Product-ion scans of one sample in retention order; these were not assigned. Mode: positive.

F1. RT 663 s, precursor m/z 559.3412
559.3480 48
557.3731 50
383.2083 31
382.2093 289
381.2072 999
353.2101 34
340.1711 40
339.1600 109
327.1612 32
326.1451 48
325.1466 125
313.1412 77
297.1528 30
297.1141 45
283.0942 59
163.0770 31

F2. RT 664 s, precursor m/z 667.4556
667.4556 999
665.4713 193
665.3450 51
664.4666 60
664.3829 32
663.4619 36
633.3762 32
508.1845 36
507.1768 39
437.3384 46
433.1630 31
395.7372 30
389.2300 74
349.1402 48
346.2528 50
345.2402 182
334.2090 41
333.2048 241
333.1577 32
289.1998 33
269.1855 29
266.0851 33
251.0670 59
244.1808 62
243.1729 77
233.1179 29
229.0809 43
217.1194 46
203.1799 39
161.1292 34
143.0658 37
125.0570 64
119.0853 37
107.0866 32
99.0474 27
81.0302 32

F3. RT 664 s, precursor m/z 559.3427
557.4680 69
557.4093 117
557.2734 87
471.2582 46
404.7538 51
382.2130 176
381.2051 999
381.1421 68
363.2495 49
353.2119 100
340.1463 55
339.1528 54
327.1588 70
325.1029 75
313.1328 62
297.1451 46
297.1153 60
293.3571 48
277.1065 50
274.1035 46
257.0789 87
245.1254 62
243.1310 75
229.0828 56
228.0274 58
227.0303 128
218.1302 46
203.1811 112
196.9718 47
175.1440 66
149.1402 59
136.0727 84
135.1214 46
121.0288 96
109.1004 49
83.0823 60

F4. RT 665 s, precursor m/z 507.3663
507.3665 999
505.4724 30
505.3622 33
505.0797 30
499.8430 29
499.3477 28
467.3489 51
462.3151 36
403.7426 39
357.2089 32
328.2289 29
314.2725 28
312.0770 30
306.0347 32
304.9970 35
303.0046 27
299.0851 43
282.0803 40
281.0791 285
269.0806 36
265.0876 66
262.1873 40
256.2697 29
251.1275 76
251.0695 156
229.0856 125
223.0765 33
222.0941 40
221.1205 29
189.1689 47
165.0540 27
162.9752 27
144.0106 28
128.0589 39
123.1155 36
119.0484 33

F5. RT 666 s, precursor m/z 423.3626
421.3440 623
421.2344 960
405.3495 346
327.2776 593
297.2211 455
275.1613 475
271.2457 415
243.0629 900
235.1015 396
232.1799 435
230.0914 356
229.2025 376
229.0834 356
228.0858 485
219.0767 415
217.1934 386
205.1879 475
203.1805 465
203.0739 386
201.1645 781
195.0941 406
193.1663 435
193.1227 376
189.1484 396
181.0844 999
161.1244 396
155.0600 435
151.1472 495
147.1159 366
146.1092 603
137.0561 346
135.1141 336
123.1156 693
115.9570 386
101.0564 346
81.0642 415

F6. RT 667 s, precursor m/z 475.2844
475.2863 731
473.4040 56
473.3679 58
473.2541 62
473.2341 56
472.2563 98
419.2199 127
403.1768 55
363.1542 50
314.1460 130
313.1432 999
299.1288 50
297.1087 47
283.0976 55
273.1117 40
271.0941 80
269.0732 90
259.0901 120
257.0807 208
251.0665 142
247.0969 41
245.1151 161
245.0836 52
243.1035 38
229.0873 48
228.9575 39
217.0535 73
215.0694 42
203.0331 110
196.0670 38
191.1823 39
189.0593 66
179.0671 56
161.1301 79
123.0367 38
95.0870 39

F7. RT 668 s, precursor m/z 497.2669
497.2670 999
495.3948 116
495.3451 258
495.2142 89
481.4315 56
481.3857 53
471.3312 60
464.3844 57
459.2464 61
453.3427 50
387.0829 55
349.1202 55
295.2393 52
286.1208 61
269.0754 94
267.1001 280
266.0939 101
251.0704 160
247.1679 55
239.1248 71
237.1069 61
211.0942 53
197.1301 50
197.0519 56
195.0991 72
181.0858 89
177.1773 55
175.1432 105
169.1228 57
163.0704 83
149.1336 59
137.0574 76
120.0492 57
109.0615 101
95.0837 78
79.0541 82

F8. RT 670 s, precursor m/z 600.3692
600.3652 494
598.4611 201
597.4857 187
597.4139 221
597.3632 151
597.3239 176
583.3596 295
582.3511 237
499.3061 162
498.2965 636
481.2939 293
480.2899 573
412.2285 190
394.2205 160
381.2060 137
346.2455 198
345.2403 999
313.1414 144
294.1643 151
292.2102 140
263.1772 298
257.0801 144
252.1041 453
243.1679 262
209.0770 140
207.1059 156
203.1794 145
161.1309 260
150.0546 674
130.0634 189
125.0563 144
121.0278 636
119.0833 145
107.0843 149
91.0547 156
81.0318 356

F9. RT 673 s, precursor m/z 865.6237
865.6215 999
863.5787 33
863.5381 49
863.4741 24
862.4813 19
861.6667 17
861.5928 22
861.4809 23
679.4210 22
667.3747 20
641.5113 22
623.3758 20
526.5297 28
483.3912 17
460.2253 30
440.2555 16
411.1991 25
401.1751 17
352.1282 17
326.1167 17
306.1871 16
300.1414 19
267.0628 26
241.0381 20
233.1200 26
229.0881 30
227.0341 23
217.1210 70
213.0199 18
197.0775 23
191.1083 24
151.0760 18
148.0844 22
137.0959 34
119.0870 27
111.0454 17

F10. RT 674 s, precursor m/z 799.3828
799.3857 245
797.5443 132
797.4402 184
796.4818 100
796.1720 98
795.4328 165
779.5306 86
714.2991 78
671.6310 105
557.1639 82
539.3031 82
534.2707 90
427.3620 255
421.2984 109
419.1890 297
404.1902 155
403.1908 999
402.1701 113
368.0588 86
354.1223 113
351.1131 105
350.1021 88
348.1719 84
299.1060 88
238.0906 84
223.9236 80
221.1443 117
218.1231 115
217.0825 107
209.0909 92
169.0506 109
165.0677 82
161.1307 134
144.0860 80
123.0360 80
99.0490 80

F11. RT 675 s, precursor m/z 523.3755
523.3782 999
521.4019 110
521.2241 56
521.1967 62
502.5031 66
461.3687 69
461.2668 72
422.3114 202
421.3075 566
406.1607 62
348.2915 60
281.0821 166
271.1441 59
267.0958 131
267.0632 132
265.0855 57
261.1864 65
247.0523 54
243.1755 74
243.0655 102
231.0889 74
220.0671 63
213.0415 69
209.0198 191
203.1852 77
201.1286 56
187.0346 102
179.1390 54
166.1287 54
163.1499 77
161.1321 165
119.0845 112
111.0788 56
106.0743 63
98.0700 57
80.9492 65

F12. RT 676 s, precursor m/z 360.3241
360.3259 999
358.3786 51
358.1715 48
357.8423 24
337.0529 48
331.2164 28
321.1506 63
319.2291 30
317.7031 49
317.1360 42
285.2801 45
263.1200 41
261.1703 44
261.1470 42
260.1711 42
259.1670 97
257.1733 51
247.1453 45
232.1246 34
231.1023 42
229.0844 18
209.1572 17
201.0929 34
195.1182 24
178.1686 38
173.0923 31
172.1045 53
166.1317 38
165.1676 32
162.1151 31
161.1291 45
158.9641 22
156.0848 38
131.0961 49
99.0434 39
95.0837 31

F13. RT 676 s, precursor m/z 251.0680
251.0708 999
218.1633 52
216.0940 32
210.9629 119
200.0979 131
198.1521 128
195.1034 108
193.0813 227
179.0697 76
166.0832 99
154.9519 114
137.0574 87
123.0393 79

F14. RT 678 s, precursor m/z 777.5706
777.5720 999
775.4654 76
775.4077 66
774.5093 51
774.3780 60
773.4995 63
757.6006 50
691.8934 51
617.5112 67
616.4982 124
615.5015 107
598.3547 57
523.3293 55
456.3467 59
455.3671 82
381.2111 52
350.1451 63
340.2851 62
339.3537 56
339.2839 52
339.1086 57
338.1663 70
337.2671 64
310.1064 67
267.0526 85
259.2054 119
257.0846 48
252.1794 56
241.1208 73
229.0874 68
217.1185 147
173.9299 51
121.1086 72
116.0610 64
107.9732 55
93.0689 51

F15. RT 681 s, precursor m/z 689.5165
689.5168 999
687.4744 64
687.3364 12
686.4688 17
685.2612 9
607.4952 7
568.2520 7
565.4351 7
463.3608 10
461.3233 10
368.2274 8
349.1412 22
329.0816 9
328.1938 8
269.0783 11
259.0952 13
253.0828 13
252.0714 9
251.0672 47
245.1161 8
243.0700 7
239.0652 7
234.1129 7
230.0852 9
229.0842 97
229.0433 9
227.0433 11
219.1205 8
203.1853 8
187.0755 8
187.0369 18
145.0993 16
123.1147 19
114.0720 8
109.0574 8
81.0692 14

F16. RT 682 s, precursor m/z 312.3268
312.3280 999
298.1651 18
294.1325 16
287.0245 16
271.0968 24
258.0909 17
257.9766 16
257.0814 48
246.2320 21
245.2274 20
244.0694 16
243.0636 20
240.0736 16
215.9838 16
215.1114 16
215.0747 30
213.0596 16
197.0576 25
194.1617 18
193.0897 21
183.0785 22
170.0508 16
165.0496 16
164.0828 25
162.1363 20
147.1164 18
137.1022 20
129.0712 16
123.0420 16
122.1035 15
121.0965 16
111.1212 16
102.0906 16
97.0665 17
93.0686 17
82.0716 16

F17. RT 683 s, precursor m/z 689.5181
689.5162 999
687.4775 264
687.3751 47
686.5130 47
686.3848 61
677.6387 39
672.4979 36
623.2610 94
572.5262 36
551.1754 47
464.2971 44
438.3340 50
418.1257 36
375.2504 51
368.9838 48
349.1992 50
349.1348 51
335.2608 36
319.1898 40
314.3066 39
303.1020 36
297.1546 36
271.2049 36
259.0963 56
229.0861 153
217.1202 46
208.0589 36
189.0552 46
185.0512 44
175.0078 39
174.9495 47
161.1325 99
133.0220 44
119.0877 36
118.0918 35
91.0527 35

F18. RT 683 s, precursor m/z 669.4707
669.4680 999
667.4894 56
667.4412 83
667.4133 63
666.4694 46
613.2869 49
559.9036 41
512.3105 60
471.3501 42
441.3290 56
426.2656 41
409.1830 51
389.2333 141
368.1507 45
350.1600 41
349.1974 45
349.1442 217
347.2673 67
346.2355 90
345.2408 521
335.2193 120
333.1962 74
243.1099 62
230.0990 46
229.0830 65
225.0958 51
221.1295 50
217.1236 152
201.1194 41
183.0986 53
136.0802 73
135.1147 45
125.0605 138
109.1028 70
105.0680 76
79.0541 46

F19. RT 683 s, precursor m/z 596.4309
596.4314 999
594.5602 54
593.2881 86
539.4213 59
538.3872 46
533.2435 48
521.4021 75
519.3916 44
467.3692 48
395.3006 41
353.2898 40
350.1522 36
349.1383 116
313.1428 44
312.3208 45
295.2454 50
283.2581 44
265.1916 37
259.0927 48
241.1936 40
233.1589 45
225.1599 56
199.1405 39
187.1505 39
186.1401 40
183.1132 40
165.0909 39
159.1158 40
157.1012 37
149.0979 39
133.1033 53
123.0787 52
121.1010 62
107.0841 39
100.0592 36
83.0483 123

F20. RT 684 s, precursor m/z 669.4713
669.4699 999
667.4875 168
667.4486 185
667.3654 62
666.4943 78
666.4600 148
665.4782 71
665.4415 116
653.4542 71
589.4150 56
499.0500 67
441.3767 53
427.3679 54
427.3269 56
391.2484 50
366.2387 56
349.1421 285
347.2459 68
346.2380 216
345.2387 763
345.2018 55
335.2170 65
333.2030 105
331.1851 55
267.0540 67
253.1026 65
243.1711 361
229.1216 100
229.0849 113
199.1514 56
186.0563 50
135.1170 92
133.0903 50
125.0563 74
81.0715 56
81.0291 160

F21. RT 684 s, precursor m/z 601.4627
601.4658 999
599.4476 250
599.3675 19
598.4504 354
540.4122 20
521.3970 37
346.2472 27
345.2428 127
339.1597 19
313.1444 29
296.2450 19
278.1030 18
259.0950 31
244.1800 20
243.1723 40
225.1665 38
218.1349 17
215.0684 19
201.1581 17
199.1122 18
187.1454 18
185.1338 41
182.1147 26
177.1314 22
159.1194 37
147.1172 24
147.0439 35
145.1073 18
137.0928 18
133.1050 18
125.0534 28
123.1155 29
109.1025 19
105.0731 18
100.0745 35
83.0485 98

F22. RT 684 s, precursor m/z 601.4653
601.4646 999
599.4543 183
598.4470 472
521.3980 36
381.2057 21
345.2451 47
313.1374 19
297.2636 15
243.1746 39
217.1146 18
177.1260 19
161.1353 14
149.0945 24
147.0423 48
125.0566 18
95.0857 18
83.0485 37

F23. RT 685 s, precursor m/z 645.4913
645.4941 999
643.4875 100
643.4476 119
643.3325 112
642.4352 106
629.4836 78
627.4727 54
613.4436 46
566.7625 48
536.8961 61
483.2823 59
409.2631 76
405.1899 54
403.1914 52
387.3447 54
387.2302 61
348.1928 48
338.0869 48
313.2701 138
310.1141 48
309.1545 72
293.0308 46
288.0872 62
285.1879 52
279.1640 69
265.0779 113
259.0950 46
243.0638 83
241.1476 51
224.0951 55
217.1174 87
189.0524 58
181.0855 49
161.1355 119
158.9566 61
149.0551 90

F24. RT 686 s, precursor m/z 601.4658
601.4665 999
599.4547 160
599.2560 18
598.5217 12
598.4489 380
587.4251 18
580.4441 14
539.4064 23
521.4039 16
481.3674 12
395.1382 12
381.2763 21
381.2081 33
349.1447 25
346.2448 30
345.2407 91
345.2073 12
313.1456 32
280.1297 15
273.1833 13
244.1754 21
243.1693 28
217.1191 12
185.1365 16
171.1181 17
159.1170 12
147.1180 16
147.0438 30
143.0718 18
133.0997 23
125.0573 38
97.0663 14
83.0482 30
81.0297 23

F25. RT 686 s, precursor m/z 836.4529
836.4640 31
579.4041 81
578.3864 40
577.3848 87
442.2088 124
441.2073 334
398.2647 53
397.2558 304
396.2546 999
348.1324 36
347.1302 101
328.1929 108
281.1164 56
270.1221 155
269.1177 733
267.1041 107
265.1613 42
234.1139 36
215.0713 37
206.1534 45
203.0703 50
199.1118 73
189.0535 290
174.0989 89
173.0957 661
167.0518 59
166.0497 755
163.1510 64
161.1344 75
158.0719 47
155.0853 170
150.0549 111
131.0490 53
121.0282 171

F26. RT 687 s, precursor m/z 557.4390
557.4386 999
555.4349 14
555.2869 22
555.2182 21
554.2151 38
550.3208 8
489.3507 9
397.2548 26
396.2566 53
382.2045 13
371.2173 10
339.2857 10
338.1006 21
328.1877 12
327.1596 16
310.1041 23
309.0610 10
297.0878 9
295.0688 10
283.2401 8
277.1231 12
276.0620 8
252.1919 9
237.1039 12
221.1136 20
200.1679 11
183.1186 10
166.0452 8
163.1500 14
149.0998 8
133.0845 10
123.1193 11
123.0611 10
107.0863 13
105.0273 8
81.0695 17

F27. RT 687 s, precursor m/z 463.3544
463.3522 999
461.3841 32
431.3439 40
428.3282 33
424.3260 62
423.3208 186
406.1773 37
383.3336 37
372.8530 33
370.1875 47
347.2522 33
327.1270 39
310.1113 30
301.0148 39
299.1611 44
299.0399 33
298.2303 37
291.2807 38
277.1097 32
257.2205 37
233.0425 31
230.0925 32
225.0505 52
223.0616 32
211.0546 46
209.0771 33
207.0443 41
205.0911 50
196.1189 31
179.0688 33
172.1223 40
161.1310 34
158.1000 32
135.1197 39
123.0401 37
83.0907 37

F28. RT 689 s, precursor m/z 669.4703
669.4698 999
667.5394 9
667.4718 17
667.4541 13
666.4752 12
666.3436 10
447.2930 11
430.3756 13
429.3782 53
408.3015 9
391.2391 12
390.2358 23
389.2293 77
366.9418 9
349.1402 27
346.2508 27
345.2382 147
337.2711 22
334.2087 52
333.2038 230
292.0998 11
283.2653 10
272.0545 34
247.1686 11
244.1736 11
244.0635 9
243.1708 37
243.0920 19
242.0501 8
229.0854 13
183.0985 9
144.0721 9
135.1176 9
125.0593 22
95.0872 16
81.0311 12

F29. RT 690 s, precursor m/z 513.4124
513.4125 999
511.3760 23
511.2913 18
511.2267 12
510.3703 18
493.4222 10
479.4280 11
354.1064 12
283.2679 20
283.1230 13
281.1086 10
275.2816 10
272.0495 10
262.2491 21
261.1519 10
260.1034 14
259.0967 98
256.2635 16
244.0690 11
243.0620 10
239.0937 10
228.0811 11
225.1051 11
205.0900 11
205.0520 30
193.0809 9
189.0551 9
173.1423 12
166.0492 13
165.1234 10
163.0717 10
142.0592 10
137.0580 14
123.0426 17
108.0878 12
81.0549 10

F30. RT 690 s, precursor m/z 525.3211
525.3206 999
523.6025 11
523.3991 19
523.3037 94
523.2344 18
523.1746 11
522.5964 25
504.3855 10
502.2949 10
481.3745 10
475.3266 10
467.2678 10
451.2899 9
431.3686 10
404.2117 11
378.2499 10
338.1142 10
285.1881 11
282.0739 21
281.1081 18
281.0795 35
279.0278 10
267.1501 12
267.1031 24
265.0836 86
243.0661 11
241.0495 11
233.2361 12
231.0289 9
194.0877 10
177.1633 9
163.1583 13
149.1347 15
123.0366 16
109.0997 11
97.0644 17

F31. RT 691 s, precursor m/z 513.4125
513.4125 999
511.4196 52
511.3488 35
511.2943 98
511.2534 74
499.3402 33
459.3224 35
441.3685 34
345.2579 35
339.2270 33
325.0900 31
303.9977 31
300.1034 38
283.2633 69
283.0830 64
273.0644 33
272.9812 31
269.2183 33
268.0977 38
265.1103 30
259.0959 123
257.2596 42
257.0699 30
256.2600 99
251.0710 55
229.0852 32
215.0722 46
214.0605 35
183.0431 34
175.0796 32
154.0089 40
139.1080 42
134.0593 34
123.0435 39
121.0979 65
107.0868 46

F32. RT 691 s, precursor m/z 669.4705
669.4683 999
667.4940 47
667.4427 32
667.3663 20
667.3307 16
666.5329 29
666.3880 21
652.5907 18
608.5217 18
597.3981 16
573.4568 17
469.3311 16
441.3474 25
438.3474 20
403.1845 23
389.2273 106
349.1395 61
347.2482 17
346.2476 106
345.2402 258
334.2086 40
333.2040 122
277.1753 18
273.0635 54
272.0539 197
259.0941 39
245.0616 21
243.1689 55
229.0891 21
221.0945 16
199.1400 17
177.1250 28
161.1328 34
125.0560 43
95.0879 20
81.0315 38

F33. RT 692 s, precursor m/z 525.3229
525.3223 999
523.6033 14
523.4689 7
523.3809 25
523.3138 39
523.2366 8
522.5903 19
522.4455 7
509.3370 10
508.4792 8
489.1290 9
457.3624 8
438.2359 8
322.9319 7
311.1183 7
285.1108 14
281.3125 8
281.0818 56
268.1017 10
267.0996 37
265.0851 46
253.0985 7
229.0830 11
221.1172 7
217.1590 7
203.0692 32
197.0778 18
182.0880 9
178.0413 7
177.0987 9
173.0948 8
161.1012 9
149.1017 7
123.0430 8
110.0334 8
109.0995 11

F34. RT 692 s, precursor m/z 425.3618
425.3590 999
423.2667 43
423.2345 36
423.1970 30
413.1441 16
408.3847 18
385.7357 23
383.3246 21
324.9807 23
277.2149 16
275.2657 26
271.2448 28
251.1524 15
237.1076 20
231.2036 15
221.1877 15
213.1626 25
209.0741 19
207.0989 20
179.1767 16
179.0646 18
173.0997 19
165.1251 18
165.0476 17
162.1412 19
161.0935 20
155.1023 17
151.1123 16
150.1375 19
149.1325 40
133.1035 18
126.0232 18
109.0988 33
107.0838 30
97.0679 18
95.0833 18

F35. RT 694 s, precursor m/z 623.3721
623.3706 993
621.3081 93
610.4394 30
404.1896 247
403.1872 999
203.1812 33

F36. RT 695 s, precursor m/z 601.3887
601.3886 353
382.2121 256
381.2073 999
353.2076 32
345.2469 30
339.1572 63
325.1424 98
271.0974 31
269.0831 30

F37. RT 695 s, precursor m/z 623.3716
623.3714 999
621.3486 19
621.3076 28
405.1920 25
404.1938 122
403.1893 550

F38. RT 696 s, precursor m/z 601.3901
601.3885 264
383.2104 47
382.2095 240
381.2057 999
353.2143 44
345.2419 95
340.1642 31
339.1562 70
325.1421 118
283.0971 36

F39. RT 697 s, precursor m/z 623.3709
623.3691 999
621.4620 111
621.4188 111
621.3513 183
621.3128 252
621.2115 55
620.5319 72
620.5018 72
607.4174 65
583.3374 55
581.3004 103
562.3054 78
561.3071 86
507.2282 58
431.1826 77
427.2591 78
416.9751 59
405.1911 81
404.1968 154
403.1885 727
396.2614 135
369.2038 62
263.0880 55
239.1408 55
235.1720 60
234.1095 81
217.1208 83
216.0623 67
212.0689 63
194.9781 81
177.1249 81
166.0491 76
163.1481 110
135.1212 59
123.0370 72
122.0991 76

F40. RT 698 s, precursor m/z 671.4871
671.4843 999
669.4708 164
669.3310 90
668.4310 66
667.4486 34
635.4673 33
634.5545 59
414.9127 34
391.2507 34
390.2290 47
389.2310 134
369.3278 42
368.3256 37
356.1621 34
350.1461 37
349.1422 99
346.2567 65
345.2443 102
335.2232 36
334.2089 177
333.2029 286
316.1587 33
312.1646 42
307.1609 40
255.1429 33
243.1714 34
217.1177 36
214.1304 44
183.0982 64
183.0608 53
175.1100 38
169.1188 33
169.0652 36
135.1090 58
121.1028 116
117.9799 36

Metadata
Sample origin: Citrus sinensis
Acquired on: maXis 4G
Preparation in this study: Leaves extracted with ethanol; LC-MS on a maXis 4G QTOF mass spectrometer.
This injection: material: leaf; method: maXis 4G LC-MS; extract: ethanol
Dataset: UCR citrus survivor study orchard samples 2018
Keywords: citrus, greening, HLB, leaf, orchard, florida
